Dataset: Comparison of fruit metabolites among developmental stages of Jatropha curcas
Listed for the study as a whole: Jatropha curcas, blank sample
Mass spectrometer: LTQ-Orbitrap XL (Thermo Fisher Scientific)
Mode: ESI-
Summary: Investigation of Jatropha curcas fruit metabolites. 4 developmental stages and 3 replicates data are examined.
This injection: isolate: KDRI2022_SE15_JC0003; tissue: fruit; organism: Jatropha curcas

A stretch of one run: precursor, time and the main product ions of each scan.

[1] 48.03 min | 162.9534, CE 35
{124.964, 57}; {126.958, 100}

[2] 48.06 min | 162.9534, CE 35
{125.064, 93}; {126.976, 100}; {143.166, 4}

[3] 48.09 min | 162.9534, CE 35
{119.124, 6}; {125.027, 82}; {126.909, 100}

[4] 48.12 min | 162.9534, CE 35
{118.973, 6}; {125.036, 100}; {127.011, 76}

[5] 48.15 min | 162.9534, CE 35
{119.084, 8}; {124.918, 100}; {127.024, 91}; {143.026, 4}

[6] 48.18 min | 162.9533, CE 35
{118.978, 5}; {125.048, 100}; {127.051, 46}

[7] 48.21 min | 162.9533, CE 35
{125.036, 74}; {127.015, 100}; {136.171, 4}

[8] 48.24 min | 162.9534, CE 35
{121.007, 4}; {125.027, 100}; {126.990, 66}; {135.164, 7}

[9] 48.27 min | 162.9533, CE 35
{118.977, 5}; {124.906, 83}; {127.007, 100}

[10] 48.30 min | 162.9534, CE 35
{124.973, 72}; {126.953, 100}; {135.010, 4}

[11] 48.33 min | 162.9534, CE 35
{124.990, 100}; {127.077, 69}; {145.023, 5}

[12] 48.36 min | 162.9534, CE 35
{125.010, 67}; {127.013, 100}

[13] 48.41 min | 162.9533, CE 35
{91.013, 3}; {125.068, 100}; {127.062, 85}

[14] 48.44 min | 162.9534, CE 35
{118.889, 9}; {121.140, 6}; {124.997, 83}; {127.103, 100}; {130.931, 3}; {145.111, 8}

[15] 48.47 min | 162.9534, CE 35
{125.019, 86}; {127.029, 100}

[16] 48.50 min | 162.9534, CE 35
{118.964, 5}; {125.090, 92}; {127.033, 100}

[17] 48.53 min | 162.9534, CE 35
{75.074, 3}; {124.985, 80}; {126.952, 100}; {162.955, 57}

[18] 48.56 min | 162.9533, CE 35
{125.071, 98}; {126.915, 100}; {145.178, 3}

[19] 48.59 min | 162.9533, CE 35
{119.937, 3}; {125.101, 100}; {127.006, 58}; {145.084, 3}

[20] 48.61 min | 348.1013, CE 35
{207.031, 100}; {304.068, 94}

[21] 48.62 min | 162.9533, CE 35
{125.046, 100}; {127.009, 72}

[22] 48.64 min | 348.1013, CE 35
{207.055, 100}; {304.051, 87}

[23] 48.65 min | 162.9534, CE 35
{125.041, 100}; {127.088, 80}; {144.046, 4}

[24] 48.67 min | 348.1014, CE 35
{207.016, 100}; {304.105, 88}

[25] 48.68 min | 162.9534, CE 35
{125.098, 93}; {126.962, 100}; {145.072, 6}

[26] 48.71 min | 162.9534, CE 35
{124.949, 100}; {127.008, 86}

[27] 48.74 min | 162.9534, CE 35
{119.119, 14}; {124.998, 89}; {127.071, 100}

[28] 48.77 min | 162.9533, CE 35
{119.007, 3}; {124.959, 100}; {126.999, 94}

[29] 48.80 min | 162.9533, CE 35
{125.067, 54}; {126.474, 7}; {127.074, 100}

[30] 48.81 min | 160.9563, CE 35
{113.117, 4}; {125.028, 100}

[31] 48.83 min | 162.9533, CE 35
{119.114, 8}; {125.059, 97}; {127.003, 100}

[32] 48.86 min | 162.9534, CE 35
{125.001, 100}; {127.023, 82}

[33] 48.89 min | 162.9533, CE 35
{101.068, 3}; {125.077, 100}; {127.068, 92}; {136.133, 5}

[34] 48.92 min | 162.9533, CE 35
{119.042, 7}; {125.023, 99}; {126.962, 100}

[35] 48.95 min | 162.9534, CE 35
{119.135, 5}; {125.055, 100}; {126.972, 68}

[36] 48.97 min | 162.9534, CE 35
{114.948, 3}; {118.887, 4}; {124.986, 100}; {127.000, 88}

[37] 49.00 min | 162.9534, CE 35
{120.100, 4}; {124.974, 92}; {127.004, 100}

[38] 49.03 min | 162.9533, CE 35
{88.980, 4}; {125.057, 100}; {127.027, 97}

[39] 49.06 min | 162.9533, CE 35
{125.046, 87}; {126.975, 100}

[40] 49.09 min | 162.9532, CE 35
{119.036, 8}; {124.957, 94}; {127.048, 100}
